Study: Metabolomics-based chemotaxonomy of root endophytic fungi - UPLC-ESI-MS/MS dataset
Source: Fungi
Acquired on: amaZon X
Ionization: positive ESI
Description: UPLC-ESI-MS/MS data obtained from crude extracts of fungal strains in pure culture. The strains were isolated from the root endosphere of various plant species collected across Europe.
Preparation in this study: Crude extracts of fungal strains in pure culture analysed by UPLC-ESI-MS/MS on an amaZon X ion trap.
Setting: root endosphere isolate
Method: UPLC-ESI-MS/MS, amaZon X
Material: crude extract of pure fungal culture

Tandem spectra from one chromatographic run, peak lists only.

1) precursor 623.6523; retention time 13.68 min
> 70 %:
342.9648
10–30 %:
343.9513; 327.0052
≤ 10 %:
495.0862; 344.9009; 328.1491; 230.9122; 342.3903; 580.9282; 327.9243; 310.9750; 319.0549; 328.8968; 539.3655; 366.1160; 320.1781; 399.0079; 532.5532; 559.3031; 312.0470; 312.9594; 540.9906; 246.9024

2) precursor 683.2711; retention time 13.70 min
> 70 %:
320.9557
30–70 %:
321.9511; 601.2289; 288.9119; 599.1083; 666.6892; 681.3517; 666.4852; 638.3665
10–30 %:
621.2099; 663.1498; 635.2900; 283.0579; 290.0868; 405.2101; 323.0283; 271.8344; 247.0082; 598.0219; 401.0256; 600.5262; 601.4805; 386.9877; 603.8751; 342.0044; 481.1155; 598.8342; 591.4593; 238.8347; 599.3592; 296.9596
≤ 10 %:
589.7415; 271.0083; 230.9993; 304.9460; 600.3477

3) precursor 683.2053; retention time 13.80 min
> 70 %:
583.2540; 584.2220; 320.9319
30–70 %:
601.8203; 602.0560; 602.2704; 583.6407; 601.4320; 584.9568; 601.1406
10–30 %:
427.3346; 582.0890; 599.2123; 499.1786; 375.0249; 527.1191; 345.1782; 272.7720; 288.8831; 599.0229; 603.3156; 419.8977; 666.3685; 201.9902; 200.0535; 420.9939; 428.1155; 600.2382; 441.0532; 468.9904; 613.3967; 533.1783; 321.9279; 582.7188; 569.2723; 459.0851

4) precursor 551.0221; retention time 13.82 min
> 70 %:
298.1182
30–70 %:
299.2341; 275.1780
10–30 %:
467.4153; 257.0842; 492.1466; 418.0535; 505.0414; 464.3026
≤ 10 %:
296.0520; 248.0839; 534.3656; 271.0529; 251.9279; 328.8360; 322.1483; 482.2086; 521.3639; 420.9898; 332.9901; 506.3013; 468.0610

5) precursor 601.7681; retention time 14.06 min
> 70 %:
582.3391
30–70 %:
521.1072; 564.4293; 584.1795; 584.4170; 342.9191; 472.0830; 470.9994; 282.0383; 569.1470; 534.3350; 350.3656
10–30 %:
582.6005; 427.1778; 303.1154; 483.0851; 585.4303; 557.4276; 306.1467; 206.8654; 583.1897; 565.2716; 321.9289; 228.9892; 246.1144; 336.2718; 178.8644
≤ 10 %:
528.1758; 359.0837; 277.1730; 335.0516; 174.9584; 324.8019; 546.3604; 298.8611; 565.5909

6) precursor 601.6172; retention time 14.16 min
> 70 %:
244.9231; 484.1780; 520.9762; 276.7786
30–70 %:
344.1058; 305.9595; 304.9369; 230.9591; 343.0215; 582.4308; 316.8344; 333.9593; 202.9951; 220.9904; 539.1470
10–30 %:
552.4939; 288.9592; 273.0844; 556.5535; 345.9594; 263.8973; 352.2712; 534.2100; 569.3033; 483.0833; 221.9893; 472.1139
≤ 10 %:
277.3369; 520.0518; 278.0182; 564.0844; 439.0721; 520.7594; 292.9792; 518.1375

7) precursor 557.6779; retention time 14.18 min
> 70 %:
276.9711
30–70 %:
220.8656; 277.9244
10–30 %:
244.8542; 246.0855; 305.9902; 488.0847; 540.2721; 538.2726; 511.3657; 262.9601
≤ 10 %:
304.8344; 251.9276; 277.2555; 202.9881; 307.0205; 473.1456

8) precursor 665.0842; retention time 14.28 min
> 70 %:
304.9888
10–30 %:
273.0168; 305.9948; 582.2909
≤ 10 %:
581.5736; 581.9030; 273.9571; 202.9435; 582.5090; 290.9109; 582.6810; 583.0033; 581.1721; 230.9888; 583.9902; 661.3329; 583.7263; 293.3659; 203.9446; 292.0831; 580.3672; 292.3282; 517.2729; 580.7539; 519.3032; 649.2108; 254.9630; 663.4822; 306.9623

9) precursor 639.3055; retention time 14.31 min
> 70 %:
509.2051
30–70 %:
276.9519; 510.2189
10–30 %:
557.3110; 557.9578; 278.1915; 579.1490; 277.9634; 240.9281; 383.1934; 245.9806; 556.1969
≤ 10 %:
186.8655; 555.4631; 478.0216; 592.4961; 637.6280; 202.9339; 637.3730; 357.0534; 244.9353; 278.8654; 246.9311; 620.3721; 511.0776; 294.2095; 207.0122; 318.0857; 456.2095; 410.0062; 558.9824; 360.1466; 397.1777; 555.0220; 525.2717; 561.1782

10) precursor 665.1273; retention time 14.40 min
> 70 %:
305.0755
30–70 %:
305.9172; 663.4222; 272.9131; 583.0710
10–30 %:
306.9663; 391.9905; 202.8645; 273.8927; 513.5532; 283.0680; 327.0049; 274.8364; 383.1732; 491.0534; 621.1169; 425.1469; 241.1157; 647.0875; 306.0596; 358.1780; 567.1779; 583.6989; 382.9811
≤ 10 %:
583.4178; 619.4907; 617.9608; 647.4984; 647.2896; 576.2719; 454.0226; 663.5469; 284.0247; 395.9592; 508.2083; 627.3968

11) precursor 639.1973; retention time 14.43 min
> 70 %:
509.2253; 382.9741
30–70 %:
411.0521; 503.1157; 510.0632; 637.2763; 592.0851
10–30 %:
637.4991; 311.3029; 358.8656; 439.0530; 277.0608; 494.3036; 419.1154; 529.2719; 425.1155; 471.1735; 552.1466; 609.2091; 556.6160; 385.1153; 563.3983; 468.0530; 621.5598; 356.9905; 353.9594
≤ 10 %:
331.0217; 401.0220; 631.2409; 314.9911; 448.9599; 560.5870; 622.5259; 601.2629; 620.4908; 619.3655

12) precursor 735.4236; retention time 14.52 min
> 70 %:
655.3052
30–70 %:
502.1858; 687.2098; 699.6470; 654.9927; 447.0534; 718.5839
10–30 %:
559.0531; 501.1215; 340.9366; 511.1994; 386.2095; 503.1802; 654.2315; 233.0844; 676.5264; 460.2095; 567.3660; 559.3427; 655.1154; 733.3923; 248.0494; 676.2738; 717.2403; 497.1155; 464.0533; 653.6690; 487.0218; 481.1153; 514.1469; 545.1781; 551.2266; 594.1783; 719.6472; 603.2095; 707.1946

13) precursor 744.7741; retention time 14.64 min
> 70 %:
663.3475
30–70 %:
664.3755
10–30 %:
607.2394; 665.3380
≤ 10 %:
608.2850; 662.7805; 666.2946; 675.3611; 663.9761; 551.1921; 609.2513; 495.3660; 740.3974; 676.4075; 669.4991; 552.2721; 607.8409

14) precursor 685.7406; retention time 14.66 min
> 70 %:
515.2019
30–70 %:
529.1785; 305.9907; 294.9494; 494.1150; 569.2720
10–30 %:
299.9594; 428.2050; 603.2062; 656.3732; 476.9593; 493.0573; 602.9966; 493.2422; 404.9594; 433.0220; 683.4598; 668.5665; 588.4277; 621.3337; 652.2788; 676.0225; 296.0849; 283.0737; 619.3009; 506.0845; 494.4706; 513.1139; 229.9505; 486.1469; 272.9280; 655.3028
≤ 10 %:
604.4009; 597.1467; 508.1468; 654.2398

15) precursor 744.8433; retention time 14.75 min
> 70 %:
663.3541
30–70 %:
664.3493
10–30 %:
665.4047
≤ 10 %:
608.2205; 607.2019; 664.7806; 606.9651; 551.1273; 607.3853

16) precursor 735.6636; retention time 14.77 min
> 70 %:
654.3631
30–70 %:
653.3399
10–30 %:
655.2839; 656.2695; 454.1642; 654.9811
≤ 10 %:
480.2457; 636.2795; 472.2287; 498.1457; 534.1843; 502.2367; 427.0842; 652.6458; 340.9206; 649.3343; 533.2531; 651.3166; 731.5167; 366.9364; 590.4987; 455.2617; 518.0845; 651.9286; 481.2253; 499.1900; 493.0542; 383.2091; 455.0217; 489.1466; 480.9621; 717.2718; 474.2722; 456.1467; 635.6475; 445.0222

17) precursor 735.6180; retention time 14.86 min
> 70 %:
454.1460; 480.1935
30–70 %:
655.3781; 498.1071; 455.1101
10–30 %:
472.1286; 651.2718; 235.9968; 473.2020; 456.1496; 654.1412; 654.3099; 481.1608; 455.2861; 676.3472
≤ 10 %:
717.3340; 652.9282; 656.1998; 653.8655; 655.0244; 613.5226; 343.9275; 290.9587; 679.2097; 236.2208; 367.0848; 666.4284; 336.8336; 615.2404; 482.2400; 365.1778; 342.9904; 460.0828; 480.8970; 576.2747; 237.9279

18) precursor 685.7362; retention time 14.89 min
> 70 %:
603.2285; 557.1469; 348.9608; 571.2703; 403.1556; 602.4592; 543.2405
30–70 %:
624.2589; 555.2422; 629.2410; 533.1898; 656.3968; 460.1160; 616.4905; 429.1006; 427.9907; 478.2093; 545.2434; 321.9290; 341.9278; 489.0219; 373.9593; 667.3487; 281.9906; 668.7090; 200.7717
10–30 %:
224.9904; 655.2725; 604.4594; 666.5675; 428.2196; 492.3656; 416.1470; 431.0208; 388.9957; 667.6269

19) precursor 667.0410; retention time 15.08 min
> 70 %:
304.9879
30–70 %:
665.4829; 305.9694
10–30 %:
411.0710; 585.6271; 272.8965; 202.9467; 305.7327; 274.0130
≤ 10 %:
584.5576; 584.7548; 292.2723; 583.1390; 306.9174; 273.8138; 584.1313; 273.0862; 409.2404; 648.1684; 588.1857; 586.6687; 585.8958; 649.3040; 471.0529; 551.1157; 194.8968; 414.1158; 582.6783; 586.2895; 468.3031; 425.2090; 651.3722; 585.1922; 252.9597; 429.0215; 412.1472

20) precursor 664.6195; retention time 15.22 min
> 70 %:
304.9581
30–70 %:
272.9764
10–30 %:
202.9141; 305.8232; 607.3245; 551.2966; 305.9895
≤ 10 %:
273.9885; 584.6019; 551.0778; 647.1807; 306.9003; 608.3480; 608.0728; 581.2412; 629.2495; 231.0273; 605.4600; 581.5281; 438.9285; 619.3342; 291.3033; 617.3652; 584.1458; 607.5339; 292.0218; 603.3032; 647.4698; 552.1794; 276.9594; 220.8096; 609.2102; 508.1782; 541.3965; 220.9592; 620.4586

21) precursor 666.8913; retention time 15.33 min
> 70 %:
304.9173; 650.5786; 306.0231; 583.2051; 272.9304
30–70 %:
586.2336; 306.9277; 425.2405; 482.1542; 346.8344; 607.3342; 437.1780; 411.1780; 222.9592
10–30 %:
293.0214; 547.1465; 242.8344; 305.1118; 274.0222; 376.9576; 556.9902; 648.2094; 487.1453; 434.9271
≤ 10 %:
461.0829; 495.1453; 568.4235; 564.4347; 331.0422; 501.1694; 307.2812

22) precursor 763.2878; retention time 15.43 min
> 70 %:
682.2940; 529.2675
30–70 %:
547.1925; 530.1952; 681.3435; 413.0686; 548.2173
10–30 %:
681.1239; 681.9543; 531.1472; 561.1499
≤ 10 %:
413.9978; 681.7222; 543.0844; 396.9461; 760.3795; 760.0542; 480.1408; 547.3790; 663.2645; 683.2971; 680.1561; 415.0995; 760.8066; 665.4981; 549.3336; 643.3023; 410.7904; 481.1161; 412.7760; 525.1791; 684.2424; 545.1629; 581.3346; 269.0215; 683.4797

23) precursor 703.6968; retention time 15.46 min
> 70 %:
569.2249; 388.9057
30–70 %:
621.2963; 686.4092
10–30 %:
685.2764; 570.3669; 418.9448; 419.9227; 669.1783; 320.8970; 573.4318; 557.4283; 432.9282; 619.4068; 505.1781; 609.3345; 591.3654; 640.3353
≤ 10 %:
537.2096; 328.9589; 623.2715; 282.1158; 570.0798; 669.5329; 447.0844; 449.1144; 674.3040; 668.6904; 515.1151; 497.0518; 390.9933; 673.2695; 264.0201; 674.0849; 419.1563; 573.2083

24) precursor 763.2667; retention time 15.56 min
> 70 %:
696.3033; 643.3467
30–70 %:
481.1784; 663.1782; 644.2129; 719.3485
10–30 %:
731.4592; 547.0300; 592.1473; 549.0841; 680.3189; 745.6780; 746.1784; 483.0837; 720.3654; 761.3658; 548.0259; 499.2093; 619.3661; 645.4496; 682.9807
≤ 10 %:
682.3018; 560.8951; 529.2395; 681.3326; 681.8349; 561.2435; 549.2823; 622.4033; 530.3284; 718.4241; 548.2216; 580.2058; 511.1673

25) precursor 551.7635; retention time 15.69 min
> 70 %:
355.1780; 395.0219; 267.9907
30–70 %:
532.9602; 534.4040; 322.0531; 472.8343; 514.3032
10–30 %:
517.4652; 299.2095; 479.1130; 413.1109
≤ 10 %:
472.3920; 409.7299

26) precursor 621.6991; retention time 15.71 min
> 70 %:
578.3971
30–70 %:
360.0217; 539.2543; 317.0530; 538.4403; 479.1160; 279.0220; 421.2408
10–30 %:
540.2410; 272.9289; 559.1781; 367.0218; 564.4592; 226.8821; 302.9593; 364.7404; 603.3956; 381.0835; 589.3030; 437.9608; 326.9598; 383.0401; 174.1465; 574.4905; 563.2086; 256.8032; 604.1462; 555.1685; 342.0850; 519.2081; 420.2838
≤ 10 %:
198.8640; 220.8645; 309.1151; 361.0222; 387.0797

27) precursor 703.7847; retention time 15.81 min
> 70 %:
569.2527; 418.9713
10–30 %:
419.9503; 621.2958; 570.2532; 571.3108
≤ 10 %:
622.4575; 622.2783; 297.0217; 587.3660; 623.3607; 686.2729; 242.9589; 262.9789; 566.4615; 284.9100; 573.0842; 669.8690; 391.9281; 539.1155; 563.5823; 616.2868; 283.0844; 621.7782; 286.8345; 503.1159; 669.6157; 553.1476; 222.9592; 636.3146; 268.0829; 525.1768; 376.9581; 659.2388

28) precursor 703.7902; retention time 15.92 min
> 70 %:
569.2697; 285.0217
30–70 %:
671.0529; 642.3343; 446.9903; 495.1466; 256.8026
10–30 %:
576.0522; 622.3962; 569.4126; 439.0517; 517.2094; 388.8750; 619.5197; 687.2712; 547.1792; 263.1176
≤ 10 %:
570.2085; 535.1767; 419.9198; 353.0212; 418.9580; 660.3620; 531.3926; 623.1841

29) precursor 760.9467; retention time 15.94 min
> 70 %:
681.3104
30–70 %:
682.3388
10–30 %:
561.1812; 681.4420; 680.9114; 480.1513
≤ 10 %:
482.0657; 672.5296; 681.9408; 236.0385; 482.2711; 663.1609; 683.2310; 500.1276; 280.9418; 500.2921; 413.1782; 561.9606; 500.5611; 546.2094; 545.1920; 481.1725; 278.8969; 560.2092; 547.3092; 674.4594; 683.4576; 643.4156; 718.3661; 759.4319; 677.2418; 682.8570; 664.3058; 677.4321; 498.2397; 547.0923

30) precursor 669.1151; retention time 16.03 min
> 70 %:
304.9672
30–70 %:
306.0188; 272.9495
10–30 %:
586.6002; 274.0151; 307.3042; 586.0663
≤ 10 %:
587.3420; 585.5536; 587.9609; 230.9947; 625.2589; 220.9280; 306.9297; 585.7921; 587.5738; 623.2432; 202.8088; 496.8654; 291.3173; 202.9853; 290.9259; 465.4600; 542.0531; 651.4617; 587.0264; 517.5846; 589.1263; 203.9275; 304.0531; 254.9267; 228.8655; 212.9903; 585.0334; 588.1934; 255.9275

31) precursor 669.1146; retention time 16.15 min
> 70 %:
586.2548
30–70 %:
587.2133; 304.9545; 588.3668
10–30 %:
306.0212; 651.4456; 272.8484; 652.2559; 273.0486; 202.8821; 587.3688; 457.1231; 589.2745; 590.2719; 456.0589; 454.9937; 412.0838; 292.0460; 637.3031; 588.0035
≤ 10 %:
517.8348; 474.3408; 407.0219; 291.8033; 390.9609; 230.8966; 474.1148; 244.9780; 235.9407; 651.8422; 513.1483; 307.0220; 420.1169; 589.0536; 505.3658; 588.4476

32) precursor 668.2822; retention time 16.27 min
> 70 %:
587.3312
30–70 %:
586.3032
10–30 %:
588.3667; 305.0350
≤ 10 %:
272.9716; 589.2792; 663.4101; 588.6964; 455.9597; 651.3660; 586.6791; 531.1778; 255.0217

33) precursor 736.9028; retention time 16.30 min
> 70 %:
456.1876
30–70 %:
480.1511; 474.2022
10–30 %:
457.1748; 498.1878; 236.0666; 481.2035; 475.2040
≤ 10 %:
237.1029; 482.1744; 476.0853; 458.0523; 735.2163; 499.0421; 615.2706; 524.1174; 459.1470; 500.1242; 499.2393; 656.4591; 458.2596; 667.2717; 548.1778; 711.6479; 293.1068; 718.4665; 564.3347

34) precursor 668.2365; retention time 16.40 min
> 70 %:
587.2931
30–70 %:
588.2283; 589.2464
10–30 %:
590.3077; 495.1939; 305.0941; 649.5840; 586.2729; 290.9411; 599.2721; 557.0222; 650.3030; 403.9906
≤ 10 %:
566.4283; 588.5352; 456.1227; 441.8661; 513.3340; 621.1790; 306.0843; 308.0842; 488.8662; 511.2349; 556.2714; 607.2715; 203.0223; 456.2714; 586.5592; 445.1777; 412.3038; 597.1782; 270.8964; 457.2093; 515.1786; 608.5406; 276.9579

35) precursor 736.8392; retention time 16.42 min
> 70 %:
456.1588
30–70 %:
474.1978; 480.1673
10–30 %:
457.1785; 481.1910; 235.9908; 498.2297
≤ 10 %:
475.2293; 615.4235; 482.2791; 458.2436; 533.2093; 237.0568; 499.3154; 292.8695; 564.2102; 412.1468; 369.0547; 314.0597; 625.2776; 724.3657

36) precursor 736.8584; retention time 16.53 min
> 70 %:
456.1482
30–70 %:
474.2072
10–30 %:
481.1485; 457.1574; 475.0848; 235.8727; 480.1656; 498.1721; 480.3369
≤ 10 %:
619.3344; 458.0005; 498.3358; 537.1324; 412.2888; 615.2764; 616.3652; 277.8343; 689.1467; 483.2404; 597.3971; 654.2720; 593.1469; 500.1161; 458.4633; 393.0839; 498.7460; 689.4958; 342.0859; 501.0991; 561.2716; 647.2411; 398.0843; 393.3173; 568.3719; 616.1837; 505.1157

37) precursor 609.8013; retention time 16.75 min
> 70 %:
338.9534
10–30 %:
442.9592; 367.1464; 397.0850; 590.4274
≤ 10 %:
441.2075; 527.1143; 304.0186; 497.1354; 355.2313

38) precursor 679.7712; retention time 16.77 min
> 70 %:
663.9282; 617.3401; 596.2169
30–70 %:
597.1873; 436.9915; 618.4222; 424.9805; 367.0219; 368.2093; 610.4344; 596.4228; 451.1157; 497.4283; 425.2728
10–30 %:
495.1780; 250.9906; 539.3347; 399.0464; 224.8038; 342.8657; 647.1467; 272.9278; 623.3034; 643.0627; 496.1467; 663.1461; 523.1778; 381.2085; 540.5870; 513.1770; 592.3961; 476.2741; 598.3325; 364.9578
≤ 10 %:
520.1453; 632.9891

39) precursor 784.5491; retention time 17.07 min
> 70 %:
578.3344; 529.2373; 522.1095; 654.8657
30–70 %:
697.3545; 782.3727; 226.9590; 542.6473; 671.3340; 601.4907; 703.3030; 685.0229; 501.1477; 676.3972; 699.5533; 711.4908; 486.1780; 561.3347; 354.9906
10–30 %:
635.3043; 541.2098; 506.3969; 443.2105; 612.1164; 589.1785; 782.6282; 723.4722; 660.9380; 513.1781; 462.3970; 490.0837; 663.4586; 356.8971; 412.1766; 371.1469; 741.4890

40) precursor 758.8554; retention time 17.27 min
> 70 %:
223.0852; 575.4257
30–70 %:
672.4280; 757.3431; 480.1583; 671.4304; 727.3973; 677.4518; 741.7709; 601.4906
10–30 %:
675.4904; 710.9925; 660.1469; 619.2712; 617.4274; 478.1158; 395.8344; 692.3347; 678.3392; 345.0223; 451.1776; 698.4312; 740.3652; 503.1451; 678.0859; 677.2388
≤ 10 %:
404.9271; 633.3962; 677.6597; 655.2988; 473.2611; 695.3308; 579.3869

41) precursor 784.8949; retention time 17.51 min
> 70 %:
511.0262
30–70 %:
481.9595; 352.8030; 625.2031; 763.9282; 766.0532; 475.0530; 391.9277; 396.0218; 520.1156
10–30 %:
536.3031; 721.9598; 341.8662; 553.8336; 502.2669; 680.0177; 521.0176
≤ 10 %:
332.9241; 528.0729; 523.9172

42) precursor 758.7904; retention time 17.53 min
> 70 %:
575.2517
30–70 %:
741.4938
10–30 %:
687.2098; 480.0469; 606.4887
≤ 10 %:
514.8642; 380.8991; 698.2360; 736.6420; 496.1115; 490.9175; 630.0110

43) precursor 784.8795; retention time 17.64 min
> 70 %:
701.1469
30–70 %:
769.9282; 511.1286; 600.2921; 722.3038; 674.3970
10–30 %:
673.4268; 626.0213; 727.6160; 482.2137; 529.1143; 720.5284; 703.8045; 704.0284; 369.2082
≤ 10 %:
704.4241
